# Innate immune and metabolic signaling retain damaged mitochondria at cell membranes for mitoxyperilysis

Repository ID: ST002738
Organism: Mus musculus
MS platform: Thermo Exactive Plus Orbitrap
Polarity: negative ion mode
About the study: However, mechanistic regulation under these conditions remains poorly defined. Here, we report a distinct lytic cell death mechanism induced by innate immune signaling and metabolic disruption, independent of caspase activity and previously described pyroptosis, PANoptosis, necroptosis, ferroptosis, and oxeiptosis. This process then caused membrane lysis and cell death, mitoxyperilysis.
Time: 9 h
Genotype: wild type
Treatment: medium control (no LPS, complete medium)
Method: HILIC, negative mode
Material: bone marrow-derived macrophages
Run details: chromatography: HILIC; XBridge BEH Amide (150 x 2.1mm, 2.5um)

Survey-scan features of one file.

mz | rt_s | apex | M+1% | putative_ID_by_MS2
597.305 | 700 | 7.0e6 | 31 |
117.019 | 707 | 6.7e6 | - |
571.289 | 709 | 2.0e6 | 27 | LPI 16:0, C25H49O12P [M-H]-
135.031 | 719 | 5.6e7 | 5 | C5H3N4O-
171.008 | 719 | 3.2e6 | 4 |
279.039 | 722 | 3.3e7 | 10 |
243.062 | 722 | 7.3e6 | 9 |
302.066 | 734 | 3.9e7 | 11 |
134.047 | 734 | 2.6e6 | 3 |
186.046 | 736 | 1.4e6 | - |
187.042 | 739 | 5.6e6 | 5 |
221.012 | 739 | 3.4e6 | 5 |
89.024 | 746 | 9.1e7 | 3 |
524.299 | 748 | 3.4e6 | 23 | LPS 18:0, C24H48NO9P [M-H]-
621.306 | 748 | 1.4e6 | 33 | LPI 20:3, C29H51O12P [M-H]-
164.837 | 748 | 1.4e6 | - |
197.808 | 751 | 1.6e6 | - |
195.811 | 751 | 1.1e6 | - |
619.291 | 755 | 2.5e6 | 27 | LPI 20:4, C29H49O12P [M-H]-
151.026 | 758 | 4.2e7 | 6 |
218.103 | 758 | 3.8e7 | 10 | pantothenic acid, C9H17NO5 [M-H]-
254.080 | 758 | 1.6e6 | 7 | C9H17NO5 [M+Cl]-
157.037 | 763 | 1.5e7 | 4 |
599.320 | 765 | 7.8e6 | 30 | LPI 18:0, C27H53O12P [M-H]-
597.305 | 768 | 4.3e6 | 29 | LPI 18:1, C27H51O12P [M-H]-
196.073 | 768 | 1.5e6 | 6 |
571.290 | 777 | 1.3e6 | 23 | LPI 16:0, C25H49O12P [M-H]-
136.863 | 785 | 1.7e6 | - |
268.077 | 794 | 8.0e6 | 5 |
305.047 | 794 | 4.5e6 | 10 |
304.053 | 794 | 1.3e6 | - |
164.837 | 797 | 6.9e6 | - |
135.031 | 806 | 1.2e6 | 4 |
267.073 | 811 | 7.3e7 | - |
303.050 | 811 | 1.4e7 | - |
694.880 | 816 | 1.2e6 | 68 |
130.889 | 823 | 4.0e6 | 8 |
128.892 | 823 | 3.5e6 | 11 |
166.835 | 826 | 1.4e7 | - |
174.046 | 826 | 1.1e7 | 4 |
134.865 | 826 | 8.1e6 | - |
136.863 | 826 | 2.1e6 | - |
178.040 | 826 | 1.1e6 | - |
132.868 | 828 | 8.2e6 | - |
166.835 | 838 | 1.4e7 | - |
144.870 | 838 | 2.5e6 | - |
136.863 | 845 | 2.1e6 | - |
796.912 | 847 | 3.1e6 | 80 |
203.083 | 850 | 2.3e6 | 10 | Tryptophan, C11H12N2O2 [M-H]-
146.867 | 852 | 2.8e6 | - |
164.072 | 854 | 1.1e7 | 7 |
166.835 | 857 | 3.9e7 | - |
161.842 | 857 | 3.4e7 | - |
159.845 | 857 | 2.8e7 | - |
163.840 | 857 | 1.7e7 | - |
168.832 | 857 | 9.9e6 | - |
170.829 | 857 | 1.3e6 | - |
291.944 | 857 | 1.1e6 | 9 |
165.837 | 859 | 4.1e6 | - |
830.961 | 859 | 2.1e6 | 88 |
134.866 | 861 | 1.5e6 | - |
775.907 | 864 | 1.0e7 | 78 |
130.087 | 864 | 5.8e6 | 4 |
257.960 | 864 | 1.1e6 | - |
162.840 | 866 | 3.4e8 | - |
160.842 | 866 | 3.2e8 | - |
164.837 | 866 | 1.6e8 | - |
158.847 | 866 | 2.0e7 | - |
195.811 | 866 | 1.9e6 | - |
817.954 | 866 | 1.8e6 | 71 |
263.097 | 866 | 1.7e6 | 11 |
256.059 | 866 | 1.5e6 | 8 |
278.055 | 866 | 1.5e6 | 11 |
197.808 | 868 | 2.6e6 | - |
199.805 | 868 | 1.2e6 | - |
108.902 | 878 | 1.2e8 | - |
112.896 | 878 | 1.7e7 | - |
184.832 | 878 | 8.2e6 | - |
186.829 | 878 | 2.0e6 | - |
478.564 | 878 | 1.0e6 | - |
110.899 | 880 | 8.6e7 | - |
332.697 | 880 | 1.3e7 | - |
258.764 | 880 | 1.1e7 | - |
334.694 | 880 | 1.1e7 | - |
182.835 | 880 | 7.8e6 | - |
256.767 | 880 | 7.5e6 | - |
330.700 | 880 | 6.5e6 | - |
260.761 | 880 | 6.0e6 | - |
336.691 | 880 | 3.7e6 | - |
482.559 | 880 | 3.5e6 | - |
406.629 | 880 | 3.3e6 | - |
408.627 | 880 | 3.2e6 | - |
480.562 | 880 | 3.0e6 | - |
556.492 | 880 | 2.4e6 | - |
484.556 | 880 | 2.3e6 | - |
558.490 | 880 | 2.2e6 | - |
554.495 | 880 | 2.1e6 | - |
410.624 | 880 | 1.7e6 | - |
630.426 | 880 | 1.4e6 | - |
404.632 | 880 | 1.4e6 | - |
632.423 | 880 | 1.4e6 | - |
262.758 | 880 | 1.3e6 | - |
560.487 | 880 | 1.2e6 | - |
704.359 | 880 | 1.2e6 | - |
486.553 | 880 | 1.1e6 | - |
706.357 | 880 | 1.1e6 | - |
708.354 | 880 | 1.0e6 | - |
130.087 | 885 | 2.2e6 | 5 |
166.835 | 887 | 2.4e7 | - |
775.907 | 887 | 1.3e6 | 85 |
215.033 | 887 | 1.3e6 | 8 |
61.988 | 892 | 1.7e6 | - |
75.008 | 892 | 1.4e6 | - |
792.429 | 896 | 2.5e6 | 18 |
622.545 | 896 | 1.8e6 | - |
621.547 | 896 | 1.2e6 | - |
560.592 | 899 | 9.5e6 | - |
562.589 | 899 | 7.6e6 | - |
558.595 | 899 | 6.3e6 | - |
794.426 | 899 | 3.4e6 | - |
796.423 | 899 | 2.8e6 | 17 |
382.721 | 899 | 2.7e6 | - |
649.527 | 899 | 2.1e6 | - |
556.598 | 899 | 1.9e6 | - |
647.530 | 899 | 1.8e6 | - |
790.432 | 899 | 1.2e6 | - |
390.709 | 899 | 1.0e6 | - |
646.532 | 899 | 1.0e6 | - |
268.801 | 901 | 1.1e8 | - |
270.798 | 901 | 7.1e7 | - |
266.804 | 901 | 6.8e7 | - |
150.887 | 901 | 3.8e7 | - |
152.884 | 901 | 3.7e7 | - |
272.795 | 901 | 2.3e7 | - |
326.760 | 901 | 2.1e7 | - |
328.757 | 901 | 1.7e7 | - |
154.881 | 901 | 1.3e7 | - |
324.763 | 901 | 1.1e7 | - |
330.754 | 901 | 6.9e6 | - |
384.718 | 901 | 6.6e6 | - |
564.586 | 901 | 4.3e6 | - |
274.792 | 901 | 3.5e6 | - |
388.712 | 901 | 3.3e6 | - |
566.583 | 901 | 1.8e6 | - |
332.751 | 901 | 1.5e6 | - |
651.524 | 901 | 1.1e6 | - |
156.878 | 901 | 1.1e6 | - |
92.928 | 903 | 3.0e8 | - |
94.925 | 903 | 2.0e8 | - |
96.922 | 903 | 3.5e7 | - |
210.842 | 903 | 2.7e7 | - |
208.845 | 903 | 2.1e7 | - |
212.839 | 903 | 1.3e7 | - |
659.552 | 903 | 1.2e6 | - |
661.550 | 903 | 1.1e6 | - |
660.551 | 903 | 1.1e6 | - |
184.887 | 905 | 2.4e7 | 2 |
350.804 | 905 | 1.3e7 | - |
185.994 | 905 | 9.5e6 | - |
352.801 | 905 | 8.3e6 | - |
348.807 | 905 | 7.4e6 | - |
466.721 | 905 | 5.7e6 | - |
354.798 | 905 | 2.6e6 | - |
187.991 | 905 | 2.5e6 | - |
214.836 | 905 | 2.4e6 | - |
188.881 | 905 | 2.0e6 | - |
140.897 | 905 | 1.8e6 | - |
588.630 | 905 | 1.8e6 | - |
644.593 | 905 | 1.8e6 | - |
278.829 | 905 | 1.7e6 | - |
276.833 | 905 | 1.5e6 | - |
700.555 | 905 | 1.5e6 | 44 |
820.467 | 905 | 1.2e6 | - |
530.670 | 905 | 1.1e6 | - |
816.473 | 905 | 1.0e6 | 25 |
182.891 | 905 | 1.0e6 | - |
142.894 | 905 | 9.9e5 | - |
292.845 | 908 | 4.8e7 | 2 |
290.848 | 908 | 3.6e7 | - |
208.931 | 908 | 2.9e7 | 2 |
314.893 | 908 | 2.1e7 | 3 |
232.975 | 908 | 1.8e7 | 4 |
128.035 | 908 | 1.3e7 | 3 |
232.890 | 908 | 1.2e7 | - |
234.887 | 908 | 1.2e7 | - |
374.849 | 908 | 9.8e6 | - |
372.851 | 908 | 7.6e6 | - |
174.931 | 908 | 6.7e6 | - |
608.680 | 908 | 4.8e6 | - |
210.038 | 908 | 4.6e6 | - |
490.765 | 908 | 4.6e6 | - |
376.846 | 908 | 4.6e6 | - |
606.683 | 908 | 4.3e6 | - |
296.839 | 908 | 4.3e6 | - |
176.928 | 908 | 4.2e6 | - |
432.807 | 908 | 3.9e6 | - |
492.762 | 908 | 3.9e6 | - |
548.723 | 908 | 3.6e6 | - |
236.884 | 908 | 3.2e6 | - |
550.720 | 908 | 3.1e6 | - |
